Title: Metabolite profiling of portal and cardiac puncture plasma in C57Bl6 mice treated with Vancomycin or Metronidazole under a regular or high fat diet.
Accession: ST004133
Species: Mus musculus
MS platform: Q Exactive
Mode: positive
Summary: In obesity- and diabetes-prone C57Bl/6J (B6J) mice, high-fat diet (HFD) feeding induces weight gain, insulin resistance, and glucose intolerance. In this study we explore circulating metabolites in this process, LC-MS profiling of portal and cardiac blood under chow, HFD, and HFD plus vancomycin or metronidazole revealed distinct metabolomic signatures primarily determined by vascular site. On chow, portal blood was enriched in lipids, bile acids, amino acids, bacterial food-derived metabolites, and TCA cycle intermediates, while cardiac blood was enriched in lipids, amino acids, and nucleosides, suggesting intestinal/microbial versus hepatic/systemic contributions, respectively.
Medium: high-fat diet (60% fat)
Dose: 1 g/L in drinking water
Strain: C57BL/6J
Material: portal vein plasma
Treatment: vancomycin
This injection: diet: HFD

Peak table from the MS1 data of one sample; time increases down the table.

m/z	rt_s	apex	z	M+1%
117.054	303	2.2e5	-	-
244.153	304	1.9e5	-	-
551.392	304	2.2e5	-	-
601.515	304	8.3e5	1	42
181.052	304	3.1e5	-	-
262.163	305	2.0e5	-	-
474.324	305	1.8e5	-	-
660.465	305	1.8e5	-	-
631.946	305	2.7e5	-	-
152.056	306	6.8e5	1	5
226.127	306	2.9e5	-	-
168.122	306	2.0e5	-	-
493.350	306	1.8e5	2	51
522.873	306	1.7e5	-	-
575.499	306	1.5e6	1	41
196.125	306	1.8e5	-	-
577.515	307	4.6e5	1	50
74.096	307	1.8e6	-	-
268.102	307	8.3e5	-	-
631.444	307	2.7e5	-	-
202.052	307	2.6e5	-	-
522.371	307	2.3e5	-	-
342.137	307	1.9e5	-	-
602.926	307	2.4e5	-	-
514.280	307	1.8e5	-	-
256.174	308	6.6e5	-	-
80.020	308	2.5e6	-	-
239.147	308	1.5e6	-	-
172.096	308	3.8e5	-	-
190.106	308	3.3e5	-	-
478.259	308	3.1e5	-	-
602.425	308	3.9e5	1	36
496.269	308	2.1e5	1	30
531.307	308	2.2e5	-	-
416.282	309	2.2e5	-	-
79.019	309	1.9e6	-	-
391.098	309	4.7e5	-	-
307.024	309	2.2e5	-	-
130.060	309	4.7e5	-	-
240.151	309	2.1e5	-	-
328.230	309	3.9e5	-	-
573.404	310	3.2e5	2	61
74.096	310	2.4e6	-	-
284.204	310	3.3e5	-	-
219.025	310	2.2e5	-	-
263.072	311	6.4e5	-	-
166.071	311	5.4e5	-	-
320.094	311	5.2e5	-	-
305.155	311	2.0e5	-	-
300.199	311	2.2e6	1	15
298.112	311	1.3e6	-	-
283.173	311	9.9e5	-	-
240.179	311	3.6e5	-	-
682.477	311	2.6e5	2	68
544.886	311	1.7e5	-	-
299.116	312	1.8e5	-	-
80.020	312	1.5e6	-	-
130.158	312	8.3e5	-	-
273.046	312	4.7e5	-	-
544.384	312	3.5e5	-	-
549.317	312	2.2e5	-	-
74.096	313	2.6e6	-	-
280.148	313	7.1e5	1	11
653.458	314	2.7e5	2	81
505.386	314	1.7e5	-	-
478.259	314	4.6e5	1	31
103.050	314	2.5e5	-	-
513.296	314	2.2e5	1	32
80.020	314	1.4e6	-	-
81.025	314	4.1e5	-	-
85.039	314	2.4e5	-	-
235.091	314	2.0e5	-	-
496.270	315	6.1e5	1	27
130.158	315	9.1e5	-	-
624.437	315	3.5e5	2	56
238.092	315	2.9e5	1	8
196.153	316	3.1e5	-	-
515.363	316	1.9e5	-	-
260.073	317	6.8e5	1	12
532.291	317	2.6e5	-	-
114.091	317	2.3e5	-	-
80.020	318	1.2e6	-	-
595.417	318	3.2e5	-	-
81.025	318	3.2e5	-	-
704.490	318	2.2e5	2	64
130.158	319	8.8e5	-	-
257.111	319	3.2e5	1	14
550.625	319	7.3e5	1	43
162.075	319	4.8e5	-	-
180.086	319	2.5e5	-	-
223.987	319	2.4e5	-	-
158.026	320	1.1e6	-	-
342.137	320	4.8e5	-	-
364.118	320	2.4e5	-	-
215.063	320	1.8e5	-	-
81.025	320	2.9e5	-	-
595.919	320	2.2e5	2	42
74.096	320	2.6e6	-	-
233.061	320	7.2e5	1	10
522.594	321	1.6e5	1	52
